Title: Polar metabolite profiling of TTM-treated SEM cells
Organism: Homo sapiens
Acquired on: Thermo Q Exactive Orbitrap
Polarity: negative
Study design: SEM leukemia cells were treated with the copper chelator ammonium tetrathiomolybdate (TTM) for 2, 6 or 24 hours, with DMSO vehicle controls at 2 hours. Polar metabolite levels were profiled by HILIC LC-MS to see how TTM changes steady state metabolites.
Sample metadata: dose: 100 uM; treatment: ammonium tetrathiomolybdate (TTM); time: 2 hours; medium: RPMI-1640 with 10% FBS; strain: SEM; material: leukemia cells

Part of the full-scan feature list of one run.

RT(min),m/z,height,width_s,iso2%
4.79,87.995,4.6e6,71,-
4.81,795.937,5.8e6,37,-
4.81,154.996,4.0e6,83,-
4.81,189.979,3.8e6,16,-
4.85,304.977,1.1e7,77,-
4.85,395.007,4.4e6,31,-
4.89,153.992,1.2e7,16,-
4.89,106.996,1.1e7,89,-
4.89,138.991,3.9e6,32,-
4.90,171.014,7.4e6,72,-
4.92,153.992,8.1e6,13,-
4.98,228.012,5.4e7,22,5
4.98,269.038,3.2e7,20,5
4.98,305.051,1.2e7,29,-
4.98,181.991,3.8e6,23,-
5.00,272.002,2.7e7,18,-
5.00,198.014,7.1e6,21,-
5.02,362.992,6.4e7,29,-
5.02,275.012,6.1e7,28,-
5.02,758.968,2.4e7,30,18
5.02,171.077,4.5e6,14,-
5.08,276.016,7.6e6,25,-
5.08,245.015,5.6e6,24,-
5.10,363.996,9.9e6,29,-
5.10,147.030,8.7e6,16,-
5.10,364.988,4.0e6,30,-
5.12,94.980,7.7e6,21,-
5.13,335.061,3.9e6,22,-
5.15,184.961,1.1e7,30,-
5.17,426.936,5.4e7,31,-
5.17,130.087,1.0e7,15,-
5.21,137.104,4.2e6,16,-
5.23,178.992,4.6e6,35,-
5.29,427.939,9.0e6,28,-
5.29,428.931,7.3e6,25,-
5.29,89.024,7.2e6,32,-
5.33,139.989,9.2e6,5,-
5.33,94.980,8.0e6,8,-
5.33,151.981,3.9e6,15,-
5.36,172.025,4.3e6,35,-
